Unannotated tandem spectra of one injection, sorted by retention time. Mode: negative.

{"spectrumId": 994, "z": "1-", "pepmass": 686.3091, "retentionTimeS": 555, "peak_mz": [126.906, 264.992, 312.290, 313.292, 641.575], "ab": [462, 587, 1000, 625, 962]}

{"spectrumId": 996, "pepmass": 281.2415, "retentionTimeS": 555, "peak_mz": [279.232], "ab": [1000]}

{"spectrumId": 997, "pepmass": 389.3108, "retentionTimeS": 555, "peak_mz": [329.292], "ab": [1000]}

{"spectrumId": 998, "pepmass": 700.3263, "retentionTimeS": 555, "peak_mz": [312.292, 313.295, 476.279, 496.282, 516.285, 517.293, 641.570, 642.572, 642.597], "ab": [1000, 181, 101, 196, 175, 155, 325, 108, 101]}

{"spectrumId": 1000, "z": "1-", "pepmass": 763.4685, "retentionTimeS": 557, "peak_mz": [126.906, 161.100, 251.202, 329.287, 329.350, 527.742, 763.469], "ab": [20, 16, 18, 12, 13, 14, 1000]}

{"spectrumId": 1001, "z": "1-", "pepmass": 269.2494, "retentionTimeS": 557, "peak_mz": [269.250], "ab": [1000]}

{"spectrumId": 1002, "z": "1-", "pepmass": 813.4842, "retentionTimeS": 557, "peak_mz": [126.905, 281.245, 811.457, 813.482], "ab": [54, 51, 53, 1000]}

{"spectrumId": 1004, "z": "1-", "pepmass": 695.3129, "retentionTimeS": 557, "peak_mz": [693.435, 695.312], "ab": [136, 1000]}

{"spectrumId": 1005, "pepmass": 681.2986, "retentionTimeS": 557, "peak_mz": [126.904, 681.302], "ab": [1000, 919]}

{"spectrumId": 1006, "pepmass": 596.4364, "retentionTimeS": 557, "peak_mz": [313.262, 533.354, 534.356, 596.436], "ab": [41, 89, 126, 1000]}

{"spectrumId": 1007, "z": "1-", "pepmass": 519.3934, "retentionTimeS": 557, "peak_mz": [473.386, 474.374, 474.391], "ab": [1000, 158, 201]}

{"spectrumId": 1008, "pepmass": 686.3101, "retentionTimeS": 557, "peak_mz": [312.292, 641.568], "ab": [1000, 362]}

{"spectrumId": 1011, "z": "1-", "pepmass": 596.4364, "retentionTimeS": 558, "peak_mz": [269.248, 531.374, 533.354, 534.350, 596.436], "ab": [38, 28, 66, 32, 1000]}

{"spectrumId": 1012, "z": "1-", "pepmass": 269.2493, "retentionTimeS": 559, "peak_mz": [269.250, 269.281], "ab": [1000, 57]}

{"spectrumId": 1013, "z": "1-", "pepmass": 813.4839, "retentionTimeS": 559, "peak_mz": [126.906, 281.251, 813.485], "ab": [112, 55, 1000]}

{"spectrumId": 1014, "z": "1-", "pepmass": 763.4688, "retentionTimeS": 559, "peak_mz": [763.468], "ab": [1000]}

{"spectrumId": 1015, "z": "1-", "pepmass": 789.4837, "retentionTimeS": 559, "peak_mz": [789.446, 789.487, 789.523], "ab": [131, 1000, 91]}

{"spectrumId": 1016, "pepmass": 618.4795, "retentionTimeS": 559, "peak_mz": [364.187, 531.374, 602.453, 603.437, 616.463, 618.480], "ab": [136, 167, 223, 133, 110, 1000]}

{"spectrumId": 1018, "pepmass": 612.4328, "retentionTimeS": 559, "peak_mz": [281.248, 282.254, 533.349, 534.364, 612.431], "ab": [1000, 169, 110, 42, 196]}

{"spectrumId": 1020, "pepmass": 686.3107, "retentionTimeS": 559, "peak_mz": [126.907, 312.293, 356.283, 476.278, 618.485, 641.574], "ab": [968, 635, 619, 873, 603, 1000]}

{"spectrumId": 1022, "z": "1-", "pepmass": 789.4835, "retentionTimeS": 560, "peak_mz": [152.988, 316.220, 787.463, 789.484], "ab": [22, 26, 46, 1000]}

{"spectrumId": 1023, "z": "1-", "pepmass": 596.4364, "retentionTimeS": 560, "peak_mz": [161.100, 533.354, 548.462, 596.436], "ab": [51, 48, 42, 1000]}

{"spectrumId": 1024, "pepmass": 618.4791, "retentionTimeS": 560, "peak_mz": [363.184, 531.366, 532.378, 533.372, 601.446, 618.479], "ab": [141, 183, 123, 96, 114, 1000]}

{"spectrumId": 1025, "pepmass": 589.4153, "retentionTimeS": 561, "peak_mz": [239.202, 255.196, 257.208, 282.249, 349.205, 350.210, 589.417], "ab": [311, 95, 97, 86, 216, 123, 1000]}

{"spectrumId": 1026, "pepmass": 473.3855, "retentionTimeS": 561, "peak_mz": [457.354, 473.389], "ab": [146, 1000]}

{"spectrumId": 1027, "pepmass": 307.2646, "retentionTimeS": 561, "peak_mz": [288.063, 307.266], "ab": [114, 1000]}

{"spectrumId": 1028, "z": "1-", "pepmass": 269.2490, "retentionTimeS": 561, "peak_mz": [269.249], "ab": [1000]}

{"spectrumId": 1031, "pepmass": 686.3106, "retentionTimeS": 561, "peak_mz": [580.267, 641.572], "ab": [289, 1000]}

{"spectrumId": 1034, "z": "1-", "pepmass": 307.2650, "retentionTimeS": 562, "peak_mz": [307.241, 307.265], "ab": [61, 1000]}

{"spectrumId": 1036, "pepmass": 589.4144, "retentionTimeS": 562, "peak_mz": [112.987, 126.903, 239.202, 255.230, 349.207, 350.207, 589.415], "ab": [94, 82, 279, 126, 434, 88, 1000]}

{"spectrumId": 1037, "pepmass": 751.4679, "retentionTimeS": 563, "peak_mz": [204.114, 751.468], "ab": [157, 1000]}

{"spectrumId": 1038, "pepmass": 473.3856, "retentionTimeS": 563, "peak_mz": [387.268, 473.383], "ab": [135, 1000]}

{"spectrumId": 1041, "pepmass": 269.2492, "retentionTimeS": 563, "peak_mz": [269.248], "ab": [1000]}

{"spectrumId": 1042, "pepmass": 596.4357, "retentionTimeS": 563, "peak_mz": [531.373, 533.356, 596.438], "ab": [49, 168, 1000]}

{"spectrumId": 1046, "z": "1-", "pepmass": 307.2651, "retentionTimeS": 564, "peak_mz": [298.073, 307.264], "ab": [86, 1000]}

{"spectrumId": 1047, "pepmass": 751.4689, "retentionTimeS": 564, "peak_mz": [751.467], "ab": [1000]}

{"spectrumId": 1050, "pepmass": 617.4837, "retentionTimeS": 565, "peak_mz": [363.189, 531.372, 532.379, 601.451, 602.458, 603.441], "ab": [486, 932, 521, 1000, 596, 363]}

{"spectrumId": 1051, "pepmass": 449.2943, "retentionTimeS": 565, "peak_mz": [363.187, 364.184, 433.264, 434.269], "ab": [1000, 245, 390, 475]}

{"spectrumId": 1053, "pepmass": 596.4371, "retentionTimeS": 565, "peak_mz": [161.099, 267.235, 269.251, 270.265, 533.352, 534.351, 596.436], "ab": [52, 49, 70, 54, 164, 79, 1000]}

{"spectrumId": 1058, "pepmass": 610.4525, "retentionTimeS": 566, "peak_mz": [127.077, 281.249, 282.254, 533.349, 610.455], "ab": [125, 1000, 350, 133, 875]}

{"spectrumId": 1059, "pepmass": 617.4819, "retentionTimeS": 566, "peak_mz": [112.986, 126.905, 363.178, 531.372, 601.453, 603.457, 617.479], "ab": [557, 503, 275, 1000, 423, 295, 819]}

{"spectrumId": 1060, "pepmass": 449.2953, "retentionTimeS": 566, "peak_mz": [363.187, 433.266, 435.271], "ab": [622, 1000, 260]}

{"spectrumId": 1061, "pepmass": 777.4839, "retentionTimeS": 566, "peak_mz": [126.907, 777.486], "ab": [119, 1000]}

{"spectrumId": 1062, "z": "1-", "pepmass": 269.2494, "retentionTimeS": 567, "peak_mz": [269.249], "ab": [1000]}

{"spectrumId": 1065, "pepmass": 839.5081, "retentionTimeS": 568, "peak_mz": [126.905, 804.503, 839.500], "ab": [333, 16, 1000]}

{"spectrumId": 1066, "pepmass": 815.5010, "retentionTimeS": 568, "peak_mz": [126.904, 255.232, 815.496, 815.503], "ab": [243, 172, 1000, 1000]}

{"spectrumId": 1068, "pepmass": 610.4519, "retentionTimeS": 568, "peak_mz": [126.906, 281.248, 282.248, 533.355, 534.347, 549.472, 610.449], "ab": [90, 651, 107, 227, 122, 103, 1000]}

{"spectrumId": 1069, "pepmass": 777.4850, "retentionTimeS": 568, "peak_mz": [126.904, 203.903, 777.483], "ab": [248, 158, 1000]}

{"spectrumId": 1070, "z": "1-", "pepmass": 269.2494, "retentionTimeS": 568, "peak_mz": [251.238, 269.249], "ab": [37, 1000]}

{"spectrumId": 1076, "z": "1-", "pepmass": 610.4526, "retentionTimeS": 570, "peak_mz": [281.250, 282.251, 533.353, 610.452], "ab": [285, 68, 153, 1000]}

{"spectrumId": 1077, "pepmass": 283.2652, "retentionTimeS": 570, "peak_mz": [282.253, 283.265], "ab": [383, 1000]}

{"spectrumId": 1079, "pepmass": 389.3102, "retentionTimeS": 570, "peak_mz": [329.289], "ab": [1000]}

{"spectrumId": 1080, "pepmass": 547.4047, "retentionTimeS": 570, "peak_mz": [213.187, 227.202, 319.184, 319.194, 333.206, 487.409, 547.408], "ab": [1000, 383, 165, 222, 313, 165, 900]}

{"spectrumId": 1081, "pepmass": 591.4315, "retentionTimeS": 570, "peak_mz": [241.220, 257.213, 349.208, 591.430], "ab": [136, 342, 436, 1000]}

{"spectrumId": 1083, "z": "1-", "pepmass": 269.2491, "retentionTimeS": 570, "peak_mz": [269.250], "ab": [1000]}

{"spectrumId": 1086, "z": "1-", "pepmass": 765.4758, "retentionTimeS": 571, "peak_mz": [164.989, 225.011, 227.040, 253.218, 254.215, 301.216, 529.257, 530.264, 763.463, 765.482], "ab": [11, 9, 9, 107, 12, 18, 130, 24, 23, 1000]}

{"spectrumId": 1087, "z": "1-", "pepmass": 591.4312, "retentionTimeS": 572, "peak_mz": [116.928, 241.220, 257.213, 349.207, 350.211, 572.262, 589.420, 591.429], "ab": [96, 371, 91, 399, 90, 63, 84, 1000]}

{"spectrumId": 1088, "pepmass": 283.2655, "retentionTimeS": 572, "peak_mz": [282.253, 283.266], "ab": [353, 1000]}

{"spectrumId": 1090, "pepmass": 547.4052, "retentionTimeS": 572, "peak_mz": [126.906, 174.843, 213.186, 227.202, 547.403], "ab": [285, 238, 1000, 594, 531]}

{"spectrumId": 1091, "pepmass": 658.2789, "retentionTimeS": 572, "peak_mz": [611.326], "ab": [1000]}

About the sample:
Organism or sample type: Asparagopsis taxiformis
MS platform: Bruker timsTOF
Material: gametophyte thalli
Sampling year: 2023
Time: Winter
Sample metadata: temp: 17; sample source: sample; site: Bat galim
Project: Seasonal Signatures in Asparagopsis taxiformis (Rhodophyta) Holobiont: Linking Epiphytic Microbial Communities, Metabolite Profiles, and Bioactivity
